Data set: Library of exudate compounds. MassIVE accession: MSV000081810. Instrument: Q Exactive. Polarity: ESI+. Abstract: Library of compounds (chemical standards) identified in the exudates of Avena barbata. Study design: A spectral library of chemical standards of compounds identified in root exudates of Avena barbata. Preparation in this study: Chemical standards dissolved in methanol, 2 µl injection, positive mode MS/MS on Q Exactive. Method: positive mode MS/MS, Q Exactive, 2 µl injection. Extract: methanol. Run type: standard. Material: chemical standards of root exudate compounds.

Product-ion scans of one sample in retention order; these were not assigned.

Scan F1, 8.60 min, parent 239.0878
70.0661 (0.15), 170.0667 (0.03), 175.9859 (0.08), 198.0618 (0.94), 199.0636 (0.12), 216.0725 (1.00), 217.0741 (0.13), 239.0892 (0.04)

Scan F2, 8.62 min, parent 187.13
83.0864 (0.11), 88.0225 (0.80), 104.9931 (0.40), 121.0170 (0.05), 142.0688 (0.04), 187.1270 (1.00)

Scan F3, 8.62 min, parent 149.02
56.0506 (0.52), 61.0118 (0.14), 65.0397 (0.03), 74.0611 (0.05), 87.0271 (0.03), 102.0558 (0.21), 104.0536 (0.84), 121.0290 (0.12), 133.0323 (0.57), 149.0239 (1.00)

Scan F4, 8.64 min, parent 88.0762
55.0553 (0.01), 70.0662 (0.27), 72.0454 (0.07), 72.0818 (0.17), 88.0766 (1.00)

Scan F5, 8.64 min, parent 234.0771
88.0224 (0.03), 112.0740 (0.17), 144.9935 (0.71), 173.0815 (0.03), 217.1081 (0.12), 231.9906 (0.04), 234.0778 (1.00)

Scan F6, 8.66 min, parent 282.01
98.9761 (0.08), 104.9930 (0.06), 114.9621 (0.07), 116.9866 (0.04), 171.0241 (0.04), 240.9872 (0.07), 258.9983 (0.73), 259.9995 (0.08), 277.0089 (1.00), 278.0108 (0.11)

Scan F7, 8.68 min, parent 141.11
85.0769 (0.12), 98.9761 (0.32), 101.0090 (0.17), 112.0877 (0.21), 116.9865 (0.30), 119.0195 (1.00), 124.0246 (0.11), 134.9969 (0.17), 137.0300 (0.27), 141.1138 (0.39)

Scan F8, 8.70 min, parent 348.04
104.9931 (0.03), 165.0012 (0.07), 183.0120 (0.11), 307.0135 (0.34), 308.0156 (0.07), 325.0242 (1.00), 326.0252 (0.20)

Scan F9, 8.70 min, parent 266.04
219.0207 (0.04), 243.0204 (0.12), 261.0315 (1.00), 262.0327 (0.20)

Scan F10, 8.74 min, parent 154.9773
69.9621 (0.05), 95.0613 (0.11), 131.9619 (0.60), 149.9725 (1.00), 154.9779 (0.08)

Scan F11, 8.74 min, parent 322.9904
98.9759 (0.05), 180.9789 (0.10), 198.9895 (0.08), 240.9873 (0.08), 258.9985 (0.90), 259.9999 (0.09), 277.0091 (1.00), 278.0106 (0.10), 300.0630 (0.04), 322.9915 (0.07)

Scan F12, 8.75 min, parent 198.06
70.0662 (0.23), 74.0975 (0.07), 100.0765 (0.03), 116.9726 (0.15), 131.9961 (0.12), 157.9753 (0.31), 170.0665 (0.07), 175.9859 (1.00), 198.0619 (0.28)

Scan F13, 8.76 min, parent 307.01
243.0208 (0.13), 261.0315 (1.00), 262.0328 (0.14), 284.0474 (0.16)

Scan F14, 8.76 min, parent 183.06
101.0090 (0.10), 116.9866 (0.08), 119.0196 (0.66), 137.0300 (0.20), 142.0355 (1.00), 159.0620 (0.15), 160.0461 (0.55), 161.0300 (0.36), 178.0566 (0.08), 179.0408 (0.33)

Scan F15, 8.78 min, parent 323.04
180.9791 (0.10), 198.9898 (0.10), 240.9873 (0.09), 258.9985 (0.87), 260.0005 (0.11), 277.0092 (1.00), 278.0107 (0.12), 300.0808 (0.13), 301.0760 (0.06), 318.0907 (0.23)

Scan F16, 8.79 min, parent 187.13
83.0865 (0.09), 88.0224 (0.72), 104.9931 (0.40), 121.0169 (0.07), 142.0690 (0.04), 187.1270 (1.00)

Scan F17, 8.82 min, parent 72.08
53.0397 (0.03), 55.0553 (0.81), 56.0506 (0.05), 57.0584 (0.24), 72.0818 (1.00)

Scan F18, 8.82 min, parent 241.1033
72.0818 (0.07), 98.9762 (0.07), 116.9866 (0.06), 119.0196 (0.07), 134.9970 (0.05), 172.0824 (0.06), 200.0775 (0.53), 201.0791 (0.05), 218.0881 (1.00), 219.0898 (0.14)

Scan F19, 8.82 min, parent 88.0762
55.0553 (0.01), 70.0661 (0.25), 72.0453 (0.08), 72.0818 (0.28), 88.0765 (1.00)

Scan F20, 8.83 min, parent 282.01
98.9760 (0.07), 104.9933 (0.04), 114.9620 (0.06), 116.9863 (0.04), 240.9872 (0.08), 258.9983 (0.73), 259.9999 (0.08), 277.0089 (1.00), 278.0105 (0.11)

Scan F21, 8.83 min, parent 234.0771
112.0739 (0.17), 144.9934 (0.80), 173.0817 (0.03), 217.1075 (0.12), 234.0778 (1.00)

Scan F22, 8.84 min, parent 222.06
98.9761 (0.68), 116.9865 (0.74), 134.9969 (0.64), 140.0024 (0.54), 158.0130 (1.00), 180.9790 (0.20), 198.9896 (0.23), 199.0936 (0.20), 217.1042 (0.28), 222.0594 (0.63)

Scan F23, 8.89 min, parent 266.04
219.0205 (0.04), 243.0204 (0.12), 261.0312 (1.00), 262.0325 (0.19)

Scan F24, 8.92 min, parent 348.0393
165.0015 (0.07), 183.0122 (0.11), 307.0136 (0.33), 308.0139 (0.06), 325.0241 (1.00), 326.0253 (0.17)

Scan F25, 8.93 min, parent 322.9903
180.9790 (0.10), 198.9899 (0.08), 240.9877 (0.09), 258.9984 (0.96), 260.0005 (0.09), 277.0091 (1.00), 278.0110 (0.11), 300.0789 (0.28), 318.0897 (0.39), 322.9912 (0.08)

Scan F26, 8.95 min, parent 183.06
101.0091 (0.09), 119.0196 (0.72), 124.0250 (0.07), 137.0300 (0.20), 142.0355 (1.00), 159.0621 (0.11), 160.0461 (0.52), 161.0302 (0.37), 178.0565 (0.07), 179.0407 (0.33)

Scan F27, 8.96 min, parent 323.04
180.9790 (0.12), 198.9896 (0.10), 240.9870 (0.09), 258.9983 (0.88), 260.0003 (0.12), 277.0090 (1.00), 278.0105 (0.12), 300.0787 (0.16), 301.0764 (0.05), 318.0894 (0.24)

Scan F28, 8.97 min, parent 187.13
83.0865 (0.09), 88.0225 (0.73), 104.9931 (0.39), 105.0487 (0.03), 121.0170 (0.07), 144.0328 (0.04), 187.1270 (1.00)

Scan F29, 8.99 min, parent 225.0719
119.0196 (0.29), 124.0252 (0.08), 137.0300 (0.09), 142.0355 (1.00), 160.0462 (0.28), 161.0300 (0.83), 179.0407 (0.89), 180.0419 (0.08), 184.0462 (0.17), 202.0569 (0.12)

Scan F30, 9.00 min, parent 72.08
53.0398 (0.02), 55.0554 (0.38), 56.0506 (0.03), 57.0584 (0.13), 72.0818 (1.00)

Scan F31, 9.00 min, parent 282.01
98.9761 (0.06), 114.9619 (0.04), 116.9866 (0.05), 240.9874 (0.07), 258.9984 (0.73), 259.9997 (0.08), 277.0091 (1.00), 278.0108 (0.11)

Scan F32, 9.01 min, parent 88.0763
55.0554 (0.02), 70.0662 (0.23), 72.0454 (0.07), 72.0818 (0.36), 88.0766 (1.00)

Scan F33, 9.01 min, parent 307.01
243.0208 (0.11), 261.0315 (1.00), 262.0327 (0.13), 284.0474 (0.15)

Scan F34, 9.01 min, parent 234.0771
88.0227 (0.04), 112.0740 (0.16), 144.9936 (0.76), 173.0817 (0.05), 217.1081 (0.18), 234.0778 (1.00)

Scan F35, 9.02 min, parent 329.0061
98.9850 (1.00), 104.9930 (0.44), 174.9929 (0.38), 176.9899 (0.18), 247.0048 (0.50), 248.0058 (0.06), 251.0010 (0.06), 252.9984 (0.14), 329.0069 (0.07)

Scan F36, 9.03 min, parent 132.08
58.0299 (0.13), 72.0567 (0.24), 86.0973 (0.03), 100.0514 (1.00), 114.0670 (0.09), 132.0773 (0.80)

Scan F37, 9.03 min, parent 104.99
53.0398 (0.05), 58.0663 (0.31), 61.0117 (0.06), 70.0662 (0.70), 88.0767 (1.00)

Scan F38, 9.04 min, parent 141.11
85.0770 (0.09), 98.9761 (0.38), 101.0090 (0.16), 112.0876 (0.21), 116.9866 (0.35), 119.0196 (1.00), 124.0249 (0.10), 134.9970 (0.17), 137.0299 (0.26), 141.1139 (0.37)

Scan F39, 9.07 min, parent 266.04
219.0210 (0.03), 243.0208 (0.12), 261.0315 (1.00), 262.0328 (0.20)

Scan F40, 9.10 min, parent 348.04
165.0014 (0.06), 183.0120 (0.10), 307.0134 (0.31), 308.0149 (0.06), 325.0240 (1.00), 326.0251 (0.18)

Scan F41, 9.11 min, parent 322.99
98.9760 (0.03), 180.9789 (0.10), 198.9898 (0.11), 240.9873 (0.08), 258.9984 (0.88), 259.9999 (0.08), 277.0090 (1.00), 278.0105 (0.08), 322.9909 (0.08)

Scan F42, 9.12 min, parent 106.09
58.0662 (0.08), 70.0662 (0.69), 88.0766 (1.00), 106.0870 (0.98)

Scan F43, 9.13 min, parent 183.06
101.0091 (0.11), 116.9866 (0.08), 119.0196 (0.65), 134.9972 (0.08), 137.0300 (0.20), 142.0354 (1.00), 160.0460 (0.50), 161.0300 (0.37), 178.0566 (0.07), 179.0406 (0.32)

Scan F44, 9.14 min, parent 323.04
98.9759 (0.04), 180.9789 (0.10), 198.9899 (0.09), 240.9871 (0.09), 258.9984 (0.90), 260.0000 (0.09), 277.0091 (1.00), 278.0111 (0.12)

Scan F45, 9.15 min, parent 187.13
83.0866 (0.08), 88.0224 (0.73), 104.9931 (0.38), 105.0488 (0.03), 121.0170 (0.08), 142.0691 (0.04), 144.0329 (0.04), 163.0275 (0.04), 187.1270 (1.00)

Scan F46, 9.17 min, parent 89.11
55.0554 (0.04), 70.0662 (0.11), 72.0454 (0.11), 72.0818 (1.00)

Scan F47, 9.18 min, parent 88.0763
55.0553 (0.02), 70.0662 (0.26), 72.0455 (0.06), 72.0818 (0.49), 88.0766 (1.00)

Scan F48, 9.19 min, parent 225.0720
101.0094 (0.07), 119.0195 (0.26), 137.0298 (0.07), 142.0354 (1.00), 160.0459 (0.26), 161.0301 (0.78), 179.0406 (0.83), 184.0465 (0.14), 202.0562 (0.12), 219.0207 (0.07)

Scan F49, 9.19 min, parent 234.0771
88.0225 (0.04), 112.0741 (0.16), 144.9935 (0.70), 173.0807 (0.03), 210.8995 (0.03), 217.1077 (0.16), 234.0778 (1.00)

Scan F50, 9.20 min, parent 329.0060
98.9850 (1.00), 104.9930 (0.36), 174.9928 (0.40), 176.9898 (0.18), 247.0047 (0.37), 248.0051 (0.04), 251.0013 (0.06), 252.9981 (0.13), 329.0070 (0.03)

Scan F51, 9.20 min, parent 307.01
243.0205 (0.13), 261.0313 (1.00), 262.0327 (0.15), 284.0472 (0.16)

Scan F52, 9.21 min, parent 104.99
58.0662 (0.15), 70.0662 (0.72), 86.0612 (0.04), 88.0766 (1.00)

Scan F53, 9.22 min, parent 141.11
85.0770 (0.17), 98.0723 (0.10), 98.9762 (0.37), 101.0093 (0.18), 112.0877 (0.29), 116.9867 (0.32), 119.0196 (1.00), 134.9970 (0.19), 137.0302 (0.29), 141.1140 (0.61)

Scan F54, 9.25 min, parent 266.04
219.0206 (0.04), 243.0205 (0.12), 261.0314 (1.00), 262.0327 (0.20)

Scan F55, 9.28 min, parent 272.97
72.9046 (0.03), 202.8199 (0.04), 203.0332 (0.25), 234.9240 (0.04), 249.0161 (0.04), 272.9704 (1.00)

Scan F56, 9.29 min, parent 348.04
165.0016 (0.06), 183.0121 (0.08), 307.0137 (0.28), 308.0166 (0.05), 325.0242 (1.00), 326.0258 (0.19)

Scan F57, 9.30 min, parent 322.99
180.9790 (0.11), 198.9897 (0.09), 240.9876 (0.08), 258.9984 (0.83), 260.0002 (0.10), 277.0090 (1.00), 278.0104 (0.09), 322.9910 (0.08)

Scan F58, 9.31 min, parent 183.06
101.0090 (0.09), 116.9866 (0.07), 119.0196 (0.73), 124.0249 (0.08), 137.0300 (0.20), 142.0354 (1.00), 160.0460 (0.61), 161.0300 (0.36), 178.0564 (0.10), 179.0406 (0.35)

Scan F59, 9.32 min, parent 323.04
98.9758 (0.03), 180.9790 (0.10), 198.9902 (0.09), 240.9869 (0.07), 258.9984 (0.86), 260.0002 (0.10), 277.0092 (1.00), 278.0108 (0.11)

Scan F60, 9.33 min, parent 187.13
83.0865 (0.08), 88.0224 (0.73), 104.9931 (0.33), 121.0170 (0.05), 142.0690 (0.04), 144.0331 (0.04), 187.1269 (1.00)

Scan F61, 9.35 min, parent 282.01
98.9760 (0.05), 114.9621 (0.05), 116.9866 (0.04), 240.9869 (0.07), 258.9983 (0.70), 259.9999 (0.08), 277.0091 (1.00), 278.0106 (0.10)

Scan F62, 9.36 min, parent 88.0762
55.0553 (0.01), 70.0662 (0.25), 72.0454 (0.06), 72.0818 (0.45), 88.0766 (1.00)

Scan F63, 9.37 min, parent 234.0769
88.0227 (0.02), 112.0740 (0.19), 144.9935 (0.73), 173.0815 (0.06), 210.8996 (0.05), 217.1076 (0.16), 234.0777 (1.00)

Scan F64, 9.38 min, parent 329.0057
98.9850 (1.00), 104.9931 (0.27), 174.9928 (0.38), 176.9897 (0.17), 247.0046 (0.29), 251.0010 (0.08), 252.9980 (0.14), 329.0055 (0.05)

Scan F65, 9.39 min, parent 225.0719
119.0196 (0.28), 137.0302 (0.11), 142.0355 (0.95), 160.0461 (0.33), 161.0301 (0.80), 179.0407 (1.00), 180.0421 (0.09), 184.0462 (0.20), 202.0568 (0.12), 219.0206 (0.07)

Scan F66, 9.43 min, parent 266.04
219.0208 (0.04), 243.0204 (0.12), 261.0314 (1.00), 262.0327 (0.20)

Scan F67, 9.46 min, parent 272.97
90.9893 (0.03), 156.8177 (0.04), 158.1824 (0.03), 203.0329 (0.20), 272.9708 (1.00)

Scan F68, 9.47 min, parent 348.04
165.0018 (0.07), 183.0121 (0.10), 307.0132 (0.34), 308.0155 (0.06), 325.0239 (1.00), 326.0255 (0.17)

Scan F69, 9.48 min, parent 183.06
98.9761 (0.08), 101.0089 (0.10), 116.9864 (0.08), 119.0195 (0.67), 137.0298 (0.20), 142.0353 (1.00), 160.0459 (0.58), 161.0299 (0.31), 178.0565 (0.12), 179.0405 (0.29)

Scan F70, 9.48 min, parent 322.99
180.9787 (0.10), 198.9894 (0.09), 240.9870 (0.09), 258.9983 (0.86), 259.9996 (0.08), 277.0089 (1.00), 278.0106 (0.08), 322.9910 (0.08)

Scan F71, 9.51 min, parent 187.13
83.0865 (0.09), 88.0224 (0.75), 104.9930 (0.29), 121.0170 (0.04), 142.0691 (0.05), 187.1269 (1.00)

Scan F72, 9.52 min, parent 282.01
98.9760 (0.06), 114.9619 (0.06), 116.9864 (0.05), 171.0245 (0.04), 240.9875 (0.07), 258.9981 (0.69), 260.0001 (0.09), 277.0088 (1.00), 278.0104 (0.12)

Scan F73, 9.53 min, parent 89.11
55.0554 (0.03), 70.0661 (0.10), 72.0454 (0.13), 72.0818 (1.00)

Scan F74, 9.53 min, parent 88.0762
70.0661 (0.25), 72.0454 (0.07), 72.0817 (0.42), 88.0765 (1.00)

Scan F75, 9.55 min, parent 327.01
98.9850 (1.00), 174.9928 (0.73), 251.0008 (0.31), 261.0316 (0.03), 262.0331 (0.04), 262.9917 (0.04), 263.0295 (0.04), 281.0020 (0.04), 303.0558 (0.04), 304.0557 (0.04)

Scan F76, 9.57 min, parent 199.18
74.0974 (0.37), 98.9762 (0.19), 100.0765 (0.14), 116.9728 (0.18), 116.9865 (0.23), 131.9959 (0.11), 134.9970 (0.17), 157.9751 (0.31), 175.9858 (1.00), 199.1812 (0.38)

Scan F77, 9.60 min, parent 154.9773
69.9619 (0.06), 95.0612 (0.16), 131.9619 (0.61), 149.9725 (1.00), 154.9778 (0.09)

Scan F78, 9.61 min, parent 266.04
219.0207 (0.06), 221.0175 (0.03), 243.0201 (0.12), 261.0314 (1.00), 262.0328 (0.18)

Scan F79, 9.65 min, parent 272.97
50.9023 (0.03), 55.0248 (0.03), 57.0346 (0.03), 75.0451 (0.14), 93.0555 (0.57), 110.0873 (0.03), 177.8117 (0.03), 203.0334 (0.14), 272.9705 (1.00)

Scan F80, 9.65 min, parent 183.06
98.9760 (0.07), 101.0090 (0.09), 116.9865 (0.09), 119.0196 (0.71), 137.0300 (0.22), 142.0355 (1.00), 160.0461 (0.74), 161.0302 (0.32), 178.0565 (0.13), 179.0406 (0.34)

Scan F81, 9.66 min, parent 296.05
88.0768 (0.08), 101.0604 (0.05), 184.0198 (0.88), 240.0821 (0.39), 249.0132 (0.19), 249.9733 (0.13), 250.9890 (0.07), 269.0356 (0.16), 273.9729 (0.66), 291.9842 (1.00)

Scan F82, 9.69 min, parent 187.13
83.0865 (0.10), 88.0224 (0.77), 104.9930 (0.31), 121.0173 (0.04), 142.0689 (0.05), 187.1270 (1.00)

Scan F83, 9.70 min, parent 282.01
98.9760 (0.06), 114.9621 (0.06), 116.9864 (0.04), 171.0243 (0.04), 234.9987 (0.04), 240.9871 (0.06), 258.9984 (0.68), 259.9999 (0.07), 277.0090 (1.00), 278.0106 (0.12)

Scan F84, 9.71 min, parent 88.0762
70.0662 (0.26), 72.0454 (0.07), 72.0818 (0.39), 88.0766 (1.00)

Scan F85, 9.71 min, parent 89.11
55.0554 (0.04), 70.0662 (0.12), 72.0454 (0.12), 72.0818 (1.00)

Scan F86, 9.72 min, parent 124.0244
101.0091 (0.13), 119.0196 (1.00), 120.0203 (0.10)

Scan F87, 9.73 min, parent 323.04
180.9791 (0.10), 198.9901 (0.09), 240.9874 (0.09), 258.9982 (0.86), 259.9998 (0.11), 277.0089 (1.00), 278.0105 (0.12)

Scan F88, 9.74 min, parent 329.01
98.9850 (1.00), 104.9932 (0.24), 174.9927 (0.37), 176.9896 (0.17), 247.0049 (0.24), 251.0011 (0.07), 252.9982 (0.14), 329.0060 (0.04)

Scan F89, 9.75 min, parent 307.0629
219.1750 (0.04), 243.0206 (0.10), 261.0314 (1.00), 262.0327 (0.17), 284.0474 (0.12)

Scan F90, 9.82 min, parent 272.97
50.9405 (0.02), 93.0558 (0.04), 144.8879 (0.03), 203.0331 (0.14), 272.9705 (1.00)

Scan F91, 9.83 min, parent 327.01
98.9849 (1.00), 174.9927 (0.74), 251.0009 (0.30), 261.0313 (0.05), 263.0290 (0.04), 281.0033 (0.03), 284.9983 (0.03), 304.0554 (0.06), 327.0119 (0.07)

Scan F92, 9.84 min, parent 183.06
101.0087 (0.11), 116.9865 (0.12), 119.0195 (0.62), 124.0247 (0.07), 137.0300 (0.18), 142.0354 (1.00), 160.0460 (0.71), 161.0300 (0.34), 178.0568 (0.13), 179.0405 (0.30)

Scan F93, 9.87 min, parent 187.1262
83.0863 (0.10), 88.0224 (0.86), 104.9930 (0.30), 105.0490 (0.04), 121.0172 (0.04), 142.0689 (0.05), 187.1269 (1.00)

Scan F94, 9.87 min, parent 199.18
74.0974 (0.51), 98.9761 (0.19), 100.0763 (0.15), 116.9727 (0.15), 116.9863 (0.21), 131.9958 (0.13), 134.9969 (0.20), 157.9753 (0.37), 175.9858 (1.00), 199.1812 (0.51)

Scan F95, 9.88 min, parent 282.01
98.9761 (0.08), 114.9620 (0.08), 116.9867 (0.04), 171.0246 (0.03), 234.9982 (0.05), 240.9865 (0.08), 258.9982 (0.80), 260.0002 (0.09), 277.0090 (1.00), 278.0103 (0.11)

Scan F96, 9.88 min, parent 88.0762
70.0661 (0.25), 72.0454 (0.07), 72.0818 (0.44), 88.0766 (1.00)

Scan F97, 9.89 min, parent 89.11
55.0553 (0.03), 70.0662 (0.11), 72.0454 (0.14), 72.0818 (1.00)

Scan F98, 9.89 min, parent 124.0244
101.0091 (0.13), 119.0196 (1.00), 120.0203 (0.08)

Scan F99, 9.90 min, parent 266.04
219.0209 (0.06), 220.0221 (0.03), 243.0202 (0.12), 261.0313 (1.00), 262.0327 (0.19)

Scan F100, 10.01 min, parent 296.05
88.0766 (0.20), 184.0200 (0.84), 231.9628 (0.05), 240.0823 (0.51), 249.0143 (0.09), 249.9742 (0.19), 250.9887 (0.36), 269.0348 (0.26), 273.9734 (0.50), 291.9842 (1.00)

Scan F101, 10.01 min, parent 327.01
98.9849 (1.00), 174.9927 (0.67), 251.0009 (0.30), 261.0316 (0.04), 262.0331 (0.03), 263.0289 (0.05), 281.0016 (0.03), 303.0554 (0.04), 304.0562 (0.05)

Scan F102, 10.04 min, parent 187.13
83.0864 (0.09), 88.0224 (0.82), 104.9930 (0.27), 105.0488 (0.04), 121.0166 (0.03), 142.0687 (0.05), 187.1268 (1.00)

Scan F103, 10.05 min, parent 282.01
98.9760 (0.06), 114.9619 (0.09), 116.9866 (0.04), 171.0253 (0.05), 216.9880 (0.04), 240.9868 (0.08), 258.9982 (0.90), 259.9990 (0.09), 277.0089 (1.00), 278.0102 (0.11)

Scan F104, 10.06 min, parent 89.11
70.0661 (0.11), 72.0454 (0.14), 72.0818 (1.00), 73.0852 (0.03)

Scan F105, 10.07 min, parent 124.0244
101.0091 (0.13), 119.0195 (1.00), 120.0202 (0.09)

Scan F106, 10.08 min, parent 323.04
74.0972 (0.05), 180.9791 (0.11), 198.9898 (0.12), 240.9873 (0.09), 258.9982 (0.87), 260.0000 (0.10), 277.0089 (1.00), 278.0105 (0.10), 300.0256 (0.03)

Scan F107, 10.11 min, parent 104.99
58.0662 (0.57), 70.0661 (0.56), 86.0611 (0.14), 88.0765 (1.00), 99.9661 (0.06)

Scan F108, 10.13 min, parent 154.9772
69.9621 (0.05), 95.0612 (0.15), 131.9619 (0.61), 149.9725 (1.00), 154.9779 (0.08)

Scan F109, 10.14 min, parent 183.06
98.9761 (0.08), 116.9865 (0.11), 119.0195 (0.55), 124.0247 (0.08), 137.0299 (0.17), 142.0354 (1.00), 160.0459 (0.71), 161.0299 (0.26), 178.0566 (0.13), 179.0406 (0.21)

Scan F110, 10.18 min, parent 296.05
88.0766 (0.17), 184.0198 (1.00), 240.0826 (0.51), 249.0151 (0.05), 249.9733 (0.16), 250.9891 (0.44), 269.0353 (0.22), 272.9890 (0.05), 273.9732 (0.50), 291.9840 (0.86)

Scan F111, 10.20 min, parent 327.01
98.9849 (1.00), 174.9927 (0.67), 251.0008 (0.28), 261.0316 (0.03), 262.0328 (0.04), 263.0301 (0.04), 303.0548 (0.06), 304.0555 (0.05)

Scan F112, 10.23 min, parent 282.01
98.9761 (0.07), 114.9620 (0.11), 116.9866 (0.04), 171.0245 (0.04), 234.9989 (0.06), 240.9868 (0.08), 258.9982 (0.95), 259.9999 (0.13), 277.0089 (1.00), 278.0106 (0.10)

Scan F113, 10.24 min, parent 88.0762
55.0553 (0.01), 70.0661 (0.25), 72.0454 (0.06), 72.0818 (0.39), 88.0765 (1.00)

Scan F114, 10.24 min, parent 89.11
70.0661 (0.12), 72.0454 (0.13), 72.0818 (1.00)

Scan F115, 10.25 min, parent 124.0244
101.0090 (0.13), 119.0195 (1.00), 120.0204 (0.09)

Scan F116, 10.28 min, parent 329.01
98.9850 (1.00), 104.9930 (0.21), 174.9927 (0.35), 176.9896 (0.15), 247.0048 (0.23), 251.0003 (0.05), 252.9975 (0.12), 329.0062 (0.04)

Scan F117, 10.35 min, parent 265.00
219.0210 (0.04), 223.9775 (0.44), 241.9882 (1.00), 243.0206 (0.04), 256.0038 (0.33), 261.0314 (0.46)

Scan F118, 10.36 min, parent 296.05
64.0168 (0.19), 88.0764 (0.05), 184.0198 (0.51), 240.0820 (0.23), 241.9887 (0.05), 249.8963 (0.05), 250.9886 (1.00), 269.0354 (0.68), 273.8676 (0.06), 291.9838 (0.07)
